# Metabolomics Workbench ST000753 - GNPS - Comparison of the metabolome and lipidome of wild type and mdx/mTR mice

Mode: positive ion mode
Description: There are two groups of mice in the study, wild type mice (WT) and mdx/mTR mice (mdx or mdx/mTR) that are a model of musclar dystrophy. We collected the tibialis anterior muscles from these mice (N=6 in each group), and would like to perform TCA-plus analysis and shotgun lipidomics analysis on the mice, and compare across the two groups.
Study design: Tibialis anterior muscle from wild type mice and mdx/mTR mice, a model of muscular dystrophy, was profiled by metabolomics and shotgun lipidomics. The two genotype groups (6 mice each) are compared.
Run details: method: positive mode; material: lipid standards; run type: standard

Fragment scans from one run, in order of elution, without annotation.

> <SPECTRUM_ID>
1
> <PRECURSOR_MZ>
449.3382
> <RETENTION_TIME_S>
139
449.340  9999
59.063  4572
171.160  356
171.147  119

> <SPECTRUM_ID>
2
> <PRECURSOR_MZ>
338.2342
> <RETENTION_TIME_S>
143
59.063  9999
60.083  1560
60.067  1540
321.200  358
296.957  345
280.100  335
149.027  313
279.162  251
111.117  250

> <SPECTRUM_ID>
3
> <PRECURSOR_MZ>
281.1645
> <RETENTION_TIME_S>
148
151.028  9999
150.027  8070
149.023  5991
281.166  3232
207.089  2124
206.090  1026
205.087  467
121.027  402
123.034  385
122.033  259

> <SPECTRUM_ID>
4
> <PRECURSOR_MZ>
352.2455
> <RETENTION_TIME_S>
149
74.098  9999
352.249  4399
279.086  1346
335.188  298
59.067  271
335.215  223
74.062  210

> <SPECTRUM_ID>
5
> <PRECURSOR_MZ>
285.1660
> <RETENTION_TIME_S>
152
285.166  9999
142.086  1507
229.103  1456
267.188  1214
155.030  1095
268.126  840
181.021  765
225.150  578
173.046  518
243.130  400
201.124  364
165.005  353
59.063  331
140.043  304

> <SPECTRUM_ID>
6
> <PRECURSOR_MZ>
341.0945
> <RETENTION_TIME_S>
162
341.093  9999
165.073  608
59.061  509
265.060  462
59.068  254
130.940  217
166.080  122

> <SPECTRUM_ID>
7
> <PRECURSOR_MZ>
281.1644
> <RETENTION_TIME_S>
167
151.028  9999
150.027  8280
149.023  5644
281.166  3720
207.092  2311
206.089  1001
205.085  503
121.028  294
123.033  258
122.032  251

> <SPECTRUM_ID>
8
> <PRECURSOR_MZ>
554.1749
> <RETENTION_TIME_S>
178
371.100  9999
355.070  5815
554.178  2744
223.063  2246
281.052  1889
266.999  1427
537.147  989
207.032  608
519.141  607
297.083  554
341.020  315
445.122  304
429.090  219
315.092  204

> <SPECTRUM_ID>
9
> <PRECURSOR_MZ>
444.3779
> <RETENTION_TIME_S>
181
444.379  9999
59.063  3305
427.378  423
185.118  235
427.309  133
88.113  121
301.147  118
309.210  113
324.229  101
427.348  100
311.299  99
102.127  89
310.215  71

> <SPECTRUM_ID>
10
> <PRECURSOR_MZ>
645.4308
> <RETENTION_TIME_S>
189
301.141  9999
645.437  2578
367.282  1191

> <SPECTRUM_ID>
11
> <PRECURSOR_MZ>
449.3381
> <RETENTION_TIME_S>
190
449.335  9999
367.282  9345
59.063  6327
389.260  2206
104.993  833
315.226  598

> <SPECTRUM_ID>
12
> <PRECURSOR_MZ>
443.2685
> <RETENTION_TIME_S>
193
443.266  9999
309.210  8705
383.242  1192
327.217  279
323.226  193
308.239  185

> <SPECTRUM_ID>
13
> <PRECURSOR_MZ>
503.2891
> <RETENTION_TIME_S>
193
443.267  9999
309.212  5034
383.246  1034
310.211  399
327.219  373

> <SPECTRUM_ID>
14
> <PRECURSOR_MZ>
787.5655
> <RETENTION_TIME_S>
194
787.554  9999
443.265  7973
727.538  3108
309.210  1481
383.247  637
653.491  592
635.482  541
401.259  505

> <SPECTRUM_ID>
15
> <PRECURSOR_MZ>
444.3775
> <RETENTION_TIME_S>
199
444.381  9999
59.064  3347
310.214  826
427.382  698
384.260  570
309.211  495
185.116  447
324.221  380
383.267  257
340.016  242
409.253  228
102.129  171
426.324  155
391.372  149

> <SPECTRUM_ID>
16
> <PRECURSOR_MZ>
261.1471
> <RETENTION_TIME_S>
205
98.977  9999
140.003  5550
158.999  3885
99.979  3663
160.002  3390
141.005  3235
159.032  2648
160.036  2486
201.061  2407
220.060  2186
201.025  1900
243.113  1114
59.066  1098
224.974  1072

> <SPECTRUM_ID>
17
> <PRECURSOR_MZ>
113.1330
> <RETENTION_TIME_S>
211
71.942  9999
85.081  8695
71.952  5999
71.084  5963
67.052  1931
54.939  1747

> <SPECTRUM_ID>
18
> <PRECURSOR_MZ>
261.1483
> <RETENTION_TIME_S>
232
98.975  9999
140.002  3458
159.032  2832
160.037  2751
158.995  2697
201.064  2527
141.008  2117
160.003  1894
201.025  1719
159.966  1578
99.983  1497
200.015  1311
226.147  1073
244.120  891

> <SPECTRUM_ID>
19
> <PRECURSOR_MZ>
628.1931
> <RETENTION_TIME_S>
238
371.102  9999
628.192  9115
355.069  8344
445.117  3139
223.063  2038
429.088  1670
281.053  1658
341.016  1567
266.999  1405
611.159  1222
297.082  945
593.142  628
241.073  542
593.172  406

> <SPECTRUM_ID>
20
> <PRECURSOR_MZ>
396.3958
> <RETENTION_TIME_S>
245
396.396  9999
59.063  9311
295.194  1311
118.124  629
118.086  535
379.326  479
351.348  415
338.345  249
379.260  240
379.361  240
355.226  232

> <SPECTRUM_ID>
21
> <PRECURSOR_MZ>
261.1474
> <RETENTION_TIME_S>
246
98.975  9999
99.978  4495
200.019  2861
141.005  2668
140.001  2658
200.061  2544
159.999  2274
159.035  1700
71.956  1525
220.060  1334
59.060  1037
123.076  997
141.037  534

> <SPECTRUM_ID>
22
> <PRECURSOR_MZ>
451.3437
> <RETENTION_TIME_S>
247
451.345  9999
59.063  4506
60.066  1169
173.076  546
149.026  496
60.082  489
301.139  412
261.968  384
280.166  298
60.059  177
102.126  120
61.067  93

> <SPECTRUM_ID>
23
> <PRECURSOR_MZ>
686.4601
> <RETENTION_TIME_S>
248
391.283  9999
149.022  5346
279.159  4133
205.086  1329
167.032  1177
686.454  711
261.147  547
113.132  316
71.087  282

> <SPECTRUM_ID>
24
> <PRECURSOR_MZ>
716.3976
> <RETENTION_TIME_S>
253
716.402  9999
699.372  5605
565.305  2334
431.227  1505
563.288  1006
119.085  901
565.280  424
285.163  414
681.505  408
699.523  324
133.063  180
656.215  171

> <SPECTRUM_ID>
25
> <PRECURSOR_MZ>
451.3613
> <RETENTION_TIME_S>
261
59.063  9999
60.065  2179
173.078  977
102.128  924
60.083  753
434.329  667
392.288  656
149.026  642
393.290  589
391.200  543
350.339  513
350.349  492
88.112  408
390.992  407

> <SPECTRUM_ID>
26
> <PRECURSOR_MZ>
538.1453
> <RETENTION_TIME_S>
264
223.063  9999
281.050  9652
538.146  5239
521.117  4409
207.031  3554
299.059  1599
297.082  1089
503.100  735
225.040  334
415.044  286
480.248  256
503.123  210
475.896  204

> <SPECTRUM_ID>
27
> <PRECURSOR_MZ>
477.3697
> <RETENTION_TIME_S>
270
477.368  9999
59.063  4250
436.314  935
391.282  464
460.276  389
86.072  381
460.302  354
442.326  325
149.020  228
372.935  216
376.280  196
416.975  152
271.122  140
301.159  129

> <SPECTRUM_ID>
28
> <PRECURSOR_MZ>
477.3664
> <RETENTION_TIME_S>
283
477.367  9999
59.063  4511
460.282  617
86.071  174
391.286  131
442.304  93

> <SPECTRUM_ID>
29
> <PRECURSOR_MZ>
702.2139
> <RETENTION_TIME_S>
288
702.211  9999
371.100  4228
355.069  3813
445.119  3278
429.089  2754
281.048  1283
341.013  1074
223.064  842
667.169  782
667.196  751
641.902  721
267.001  620
297.082  562
519.138  406

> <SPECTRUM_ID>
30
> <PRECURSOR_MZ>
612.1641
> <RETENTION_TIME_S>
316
281.051  9999
612.163  9594
355.070  9086
297.083  6332
223.062  2954
595.138  2866
207.031  1186
373.078  967
299.061  923
371.099  716
266.999  541
487.064  211

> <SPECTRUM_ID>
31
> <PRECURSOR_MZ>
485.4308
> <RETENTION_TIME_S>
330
485.430  9999
59.063  3659
365.139  512
425.328  368
324.228  241
483.901  147
71.064  94
425.354  92

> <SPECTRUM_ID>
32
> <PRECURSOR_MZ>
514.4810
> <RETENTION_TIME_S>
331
514.479  9999
88.113  7309
413.263  4255
479.388  1466
301.145  1017
227.093  967
247.141  921
89.062  553
219.170  496
497.419  435
413.289  397
236.131  386
497.394  187

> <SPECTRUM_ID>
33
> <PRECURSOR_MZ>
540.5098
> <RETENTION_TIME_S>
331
540.510  9999
59.063  3069
523.423  1191
88.113  707
523.392  610
191.105  404
262.113  348
261.125  278
165.089  210
253.103  205
60.070  193
327.194  187
149.095  126
505.382  116

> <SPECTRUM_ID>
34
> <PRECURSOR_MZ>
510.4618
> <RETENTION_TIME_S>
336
510.464  9999
59.063  2041
469.329  1354
184.071  383
452.415  286
493.388  270
492.351  231
493.368  193
452.392  148
302.153  136
493.299  135
493.412  135
119.032  123
474.215  95

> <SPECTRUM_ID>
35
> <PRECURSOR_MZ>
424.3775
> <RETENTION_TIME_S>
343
424.374  9999
172.096  1323
407.345  812
407.326  708
239.147  655
323.227  500
88.111  494
149.022  446
383.245  344
364.045  335
71.086  296
90.015  263
90.023  250
172.109  230

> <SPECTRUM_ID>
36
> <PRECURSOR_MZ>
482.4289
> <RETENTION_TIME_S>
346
482.431  9999
59.062  2315
441.297  2300
465.391  1010
465.309  521
169.987  413
212.137  385
464.248  325
447.312  319
447.437  319
212.103  308
414.262  246
283.043  203
464.387  195

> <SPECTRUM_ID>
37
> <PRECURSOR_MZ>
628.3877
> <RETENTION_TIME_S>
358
611.359  9999
499.238  2829
555.300  2776
628.389  518
443.177  412

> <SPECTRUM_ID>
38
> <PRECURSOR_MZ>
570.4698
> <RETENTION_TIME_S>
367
570.467  9999
493.387  6723
535.434  5346
223.097  3344
241.107  1835
195.100  1216
133.100  777
510.210  702
510.436  609
119.084  588
465.384  536
535.501  480
371.230  479
167.034  428

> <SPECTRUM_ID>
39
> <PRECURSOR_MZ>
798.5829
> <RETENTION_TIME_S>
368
391.284  9999
740.573  2881
149.023  1327
279.159  908
681.497  835
167.035  494
557.516  327
261.150  265
408.313  252
703.268  225
681.532  222

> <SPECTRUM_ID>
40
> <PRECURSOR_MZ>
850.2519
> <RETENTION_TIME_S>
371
850.253  9999
355.069  2600
371.102  2224
445.121  1550
429.091  1205
815.211  1185
739.567  696
341.016  570
281.050  523
790.495  403
503.105  294
297.084  288
267.000  229
680.507  228

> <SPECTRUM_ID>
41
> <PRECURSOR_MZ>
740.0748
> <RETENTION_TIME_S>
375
680.496  9999
556.505  6516
681.500  1783
740.073  1567
557.509  920

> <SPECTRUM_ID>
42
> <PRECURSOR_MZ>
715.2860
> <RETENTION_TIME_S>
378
437.201  9999

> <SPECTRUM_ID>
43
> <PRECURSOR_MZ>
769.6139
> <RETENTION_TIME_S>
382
580.538  9999
579.534  1219
752.551  1134

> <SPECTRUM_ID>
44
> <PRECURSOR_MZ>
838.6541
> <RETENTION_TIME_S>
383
740.569  9999
579.553  6321
88.113  4329
739.558  3059
761.490  2483
721.463  2418
780.599  2096
780.544  1886
739.593  1835
597.463  1650
740.594  1429
780.518  1257
579.530  1174

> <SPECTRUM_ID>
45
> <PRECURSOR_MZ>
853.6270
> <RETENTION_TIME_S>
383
853.617  9999
793.490  1283
766.518  1211
795.509  1199
795.540  985
793.519  941
579.538  921
580.536  439
463.375  262
795.472  257
765.524  252
88.112  205
793.571  171
503.265  164

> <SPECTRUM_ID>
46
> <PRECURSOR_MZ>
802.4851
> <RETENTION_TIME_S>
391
802.492  9999
715.456  5053
532.235  2583
445.203  1478
579.541  253
223.973  163
463.214  160
742.582  105

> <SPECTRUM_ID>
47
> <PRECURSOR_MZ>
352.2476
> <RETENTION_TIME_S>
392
74.099  9999
352.247  7824
86.096  636
279.089  603
274.941  479
270.284  356
59.063  222

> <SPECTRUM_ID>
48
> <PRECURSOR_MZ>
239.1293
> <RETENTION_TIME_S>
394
163.076  9999
239.127  4607
105.034  4001
59.048  1908
59.064  1908
197.124  1860
162.098  1686
152.070  1633
123.085  1470
170.078  1295
197.086  930
127.084  746
59.058  509
180.971  446

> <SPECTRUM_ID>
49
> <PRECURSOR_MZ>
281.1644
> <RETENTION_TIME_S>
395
151.028  9999
150.026  8163
149.022  5385
281.165  3032
207.091  2043
206.090  1097
205.082  450
121.028  379
123.034  325
122.030  320

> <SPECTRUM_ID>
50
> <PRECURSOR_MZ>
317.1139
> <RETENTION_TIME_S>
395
317.116  9999
256.969  1626
214.948  441
210.990  437
112.992  240
59.062  202
128.952  128

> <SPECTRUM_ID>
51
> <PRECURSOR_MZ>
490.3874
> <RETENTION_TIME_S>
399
490.387  9999
100.113  3525
430.247  346
317.112  297
455.347  249
437.240  244
365.378  223
318.106  179
455.378  178
88.111  172
102.124  169
83.087  167
391.292  165
473.247  145

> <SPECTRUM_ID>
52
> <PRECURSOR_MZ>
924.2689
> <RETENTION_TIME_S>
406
924.267  9999
429.090  1554
889.226  1373
355.071  1240
445.115  1166
371.103  1064
864.414  928
297.084  476
281.050  298
341.027  267
864.378  232
579.529  222
223.066  206
886.401  157

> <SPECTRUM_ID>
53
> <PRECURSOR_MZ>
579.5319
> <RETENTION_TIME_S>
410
579.535  9999
301.141  5185
253.250  118

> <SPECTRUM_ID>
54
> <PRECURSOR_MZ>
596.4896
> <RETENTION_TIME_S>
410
596.491  9999
579.464  3474
523.389  1697
309.172  1161
207.100  1001
561.445  963
225.110  869
533.487  821
579.493  807
59.063  578
421.356  500
515.436  461
263.171  445
291.161  416

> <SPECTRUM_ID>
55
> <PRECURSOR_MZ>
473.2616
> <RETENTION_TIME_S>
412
473.265  9999
413.269  2871
59.062  1383
301.144  820
366.967  247
415.286  197
412.836  196
195.043  180
195.076  180
456.329  138
195.096  90
412.914  65

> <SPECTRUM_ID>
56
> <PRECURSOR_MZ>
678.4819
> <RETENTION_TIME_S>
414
678.477  9999
580.536  5258
661.454  1261
133.087  424
291.230  397
676.326  344
247.207  185
335.247  180
580.571  154
89.064  139
535.297  136
209.109  121
177.107  117

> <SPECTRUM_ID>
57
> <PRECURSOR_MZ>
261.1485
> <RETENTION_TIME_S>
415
98.975  9999
99.979  8154
158.999  5409
159.997  5270
160.015  4343
160.040  4343
158.993  2164
98.992  1707
159.032  1082

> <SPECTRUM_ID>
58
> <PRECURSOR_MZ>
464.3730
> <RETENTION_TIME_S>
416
464.373  9999
74.098  6703
382.397  388
447.117  378
447.341  189
391.287  177
382.415  175
339.347  165
165.042  153

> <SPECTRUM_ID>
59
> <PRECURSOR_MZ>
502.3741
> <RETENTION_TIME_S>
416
502.377  9999
485.343  3755
359.203  1020
485.364  867
165.087  807
133.089  805
291.231  527
209.123  288
88.111  281
88.118  225
271.151  197
467.433  194
89.059  141
247.209  141

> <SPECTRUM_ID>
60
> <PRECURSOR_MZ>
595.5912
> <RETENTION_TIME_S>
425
595.586  9999
577.528  1225
578.527  679
59.064  637
317.118  571
264.268  560
578.445  426
535.518  399
265.273  343
578.556  282
577.479  282
313.276  241
537.538  155
308.164  118

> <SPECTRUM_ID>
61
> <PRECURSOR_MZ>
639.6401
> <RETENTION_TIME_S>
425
639.639  9999
88.113  3818
534.521  2624
552.534  1047
264.269  654
516.509  158
282.277  92

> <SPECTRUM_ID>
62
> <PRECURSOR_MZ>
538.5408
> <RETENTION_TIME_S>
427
538.538  9999
283.285  1582
282.280  1450
265.275  918
266.276  738
300.308  609
267.277  461
281.295  435
299.300  368
282.301  283
518.515  203
268.282  170
264.268  153
520.523  147

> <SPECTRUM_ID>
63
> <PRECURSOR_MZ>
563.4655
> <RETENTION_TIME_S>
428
563.469  9999
237.109  3496
507.392  2386
181.053  2121
209.116  1897
451.333  1661
545.451  1590
518.465  1435
285.157  1321
139.032  1041
528.448  580
545.482  530
293.178  389
503.379  340

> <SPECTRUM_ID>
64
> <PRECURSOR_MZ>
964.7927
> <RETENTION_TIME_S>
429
574.516  9999
964.791  5825
413.265  1994

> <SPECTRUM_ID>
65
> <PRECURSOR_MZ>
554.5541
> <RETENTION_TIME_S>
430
536.531  9999
265.272  3291
264.269  1769
266.275  1612
518.523  903
283.283  437
253.273  318
534.527  281
282.279  251
284.288  225

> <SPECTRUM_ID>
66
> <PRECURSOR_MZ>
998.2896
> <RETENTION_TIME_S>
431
998.286  9999
371.101  1363
355.071  1288
429.089  1111
445.120  797
963.248  646
503.097  370
281.052  363
341.018  252
519.137  203
267.001  146
725.159  139
963.207  104
503.128  103

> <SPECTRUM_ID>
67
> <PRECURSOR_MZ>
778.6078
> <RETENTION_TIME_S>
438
778.606  9999
579.534  4660
720.553  2837
59.063  155
743.603  134

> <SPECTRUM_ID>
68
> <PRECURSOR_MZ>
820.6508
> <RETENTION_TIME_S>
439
762.600  9999
820.654  2235
184.074  1008

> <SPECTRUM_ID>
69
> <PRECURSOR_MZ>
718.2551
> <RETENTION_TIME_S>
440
184.071  9999
579.556  3227
579.532  2420
185.080  1824
611.273  829

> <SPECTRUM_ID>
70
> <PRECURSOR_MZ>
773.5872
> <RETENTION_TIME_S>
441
762.594  9999
773.590  1828
725.504  1030
184.073  962
601.514  590
579.534  482

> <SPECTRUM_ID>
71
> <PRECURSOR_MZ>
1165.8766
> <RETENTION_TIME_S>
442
1165.876  9999
784.581  6889
785.583  3742
725.507  556
601.515  226
726.514  217

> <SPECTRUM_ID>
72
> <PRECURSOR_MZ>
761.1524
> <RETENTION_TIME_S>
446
579.535  9999
580.538  7907
492.340  4097
625.924  2695
184.078  2574
628.246  2570
739.542  2509
629.284  2316
715.455  2058
445.208  2056
672.319  1596
716.468  1236
579.564  1111
493.345  1025

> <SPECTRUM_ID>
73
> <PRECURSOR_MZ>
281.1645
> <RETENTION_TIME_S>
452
151.028  9999
150.026  7402
149.023  5419
281.168  2378
207.091  2355
205.085  823
206.091  571
121.031  372
123.037  324

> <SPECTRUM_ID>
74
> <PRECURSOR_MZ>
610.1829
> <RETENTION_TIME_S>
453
610.176  9999
355.070  6386
281.047  3330
221.082  1738
267.003  1337
400.987  1191
355.097  280

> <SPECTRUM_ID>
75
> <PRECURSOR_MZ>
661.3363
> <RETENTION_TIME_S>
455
518.956  9999
661.340  3763

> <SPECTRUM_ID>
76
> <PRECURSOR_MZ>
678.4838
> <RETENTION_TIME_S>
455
678.478  9999
580.532  3979
661.439  2885
247.200  382
177.118  377
291.235  345
253.248  258
89.070  153
133.086  140
71.087  137
535.288  94
131.072  93
121.066  89

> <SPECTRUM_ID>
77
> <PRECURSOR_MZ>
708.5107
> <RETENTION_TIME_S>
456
708.513  9999
663.453  4858
607.388  2408
551.329  1207
495.268  973
439.206  220

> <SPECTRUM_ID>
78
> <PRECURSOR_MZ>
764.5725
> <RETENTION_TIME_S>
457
764.576  9999
579.535  1870
102.129  1593
663.455  1396
184.074  359
607.391  334
551.327  185
495.267  138
185.077  94
101.108  79
186.078  51

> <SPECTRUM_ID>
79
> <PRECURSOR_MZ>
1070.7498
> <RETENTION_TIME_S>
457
663.455  9999
680.482  3195
1070.756  1621
607.388  678
551.331  289

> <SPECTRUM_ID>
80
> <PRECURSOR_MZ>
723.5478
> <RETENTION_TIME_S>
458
663.454  9999
607.390  2729
551.328  1681
495.266  1144
664.456  323
59.063  308

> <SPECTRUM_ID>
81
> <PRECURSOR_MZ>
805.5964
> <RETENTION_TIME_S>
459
805.586  9999
143.154  7026
143.116  1660
414.265  1426
413.266  1175
415.274  973
745.530  579
745.438  503
743.459  305
745.469  229
142.135  180
663.425  173
415.297  171
639.759  170

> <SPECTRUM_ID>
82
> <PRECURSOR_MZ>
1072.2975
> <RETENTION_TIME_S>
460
1072.308  9999
664.459  1337
663.453  1081
355.068  861
445.118  834
371.101  769
1012.440  524
341.012  502
1037.235  477
503.110  461
445.141  408
281.053  407
681.497  387
429.082  349

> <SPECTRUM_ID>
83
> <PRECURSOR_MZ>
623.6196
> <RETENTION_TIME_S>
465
623.617  9999
59.063  741
565.571  724
310.301  112
367.257  97
606.577  94
536.549  88
565.602  60

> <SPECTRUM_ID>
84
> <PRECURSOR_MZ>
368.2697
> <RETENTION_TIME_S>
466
88.113  9999
89.116  4952
323.309  1820
199.964  1343
351.251  638
90.120  608
351.230  348
89.076  253
333.239  226
102.129  209
281.094  208

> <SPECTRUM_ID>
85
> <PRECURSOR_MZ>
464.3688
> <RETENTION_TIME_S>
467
464.374  9999
74.097  6625
447.121  634
88.110  474
343.014  336
447.339  334
391.286  312
377.233  307
447.404  267
149.021  260
382.426  247
446.379  200
195.126  176
57.077  167

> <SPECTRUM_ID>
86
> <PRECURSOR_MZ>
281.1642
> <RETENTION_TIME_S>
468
151.028  9999
150.026  7743
149.024  5053
281.166  2873
207.091  1938
206.089  944
205.087  490
121.028  392
122.031  299

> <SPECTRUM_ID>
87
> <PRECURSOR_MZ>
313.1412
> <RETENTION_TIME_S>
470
149.024  9999
91.056  7851
205.083  1382
205.091  487
65.040  452
296.198  362
59.063  323
210.927  305
109.098  292
163.152  268
121.028  231

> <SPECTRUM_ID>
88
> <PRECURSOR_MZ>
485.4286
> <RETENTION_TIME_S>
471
485.424  9999
59.063  7386
59.069  2975
468.455  1733
301.148  1390

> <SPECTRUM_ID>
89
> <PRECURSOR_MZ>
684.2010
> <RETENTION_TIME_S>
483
684.201  9999
429.088  2033
341.018  1185
355.069  820
221.083  314
281.050  224
400.986  140
266.995  138
207.032  133
147.066  91
295.104  84
489.059  76
445.124  53

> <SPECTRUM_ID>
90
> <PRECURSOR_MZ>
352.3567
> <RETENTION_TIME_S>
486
352.355  9999
74.098  5126
279.157  190
335.282  166
279.093  160
86.097  120
149.023  120

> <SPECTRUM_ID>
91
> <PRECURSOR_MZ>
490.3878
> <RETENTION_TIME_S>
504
490.387  9999
100.113  4670
473.337  1121
317.105  539
88.114  455
391.275  360
149.024  333
455.324  323
413.234  308
83.085  249
391.323  240
473.240  198
430.179  189
403.300  183
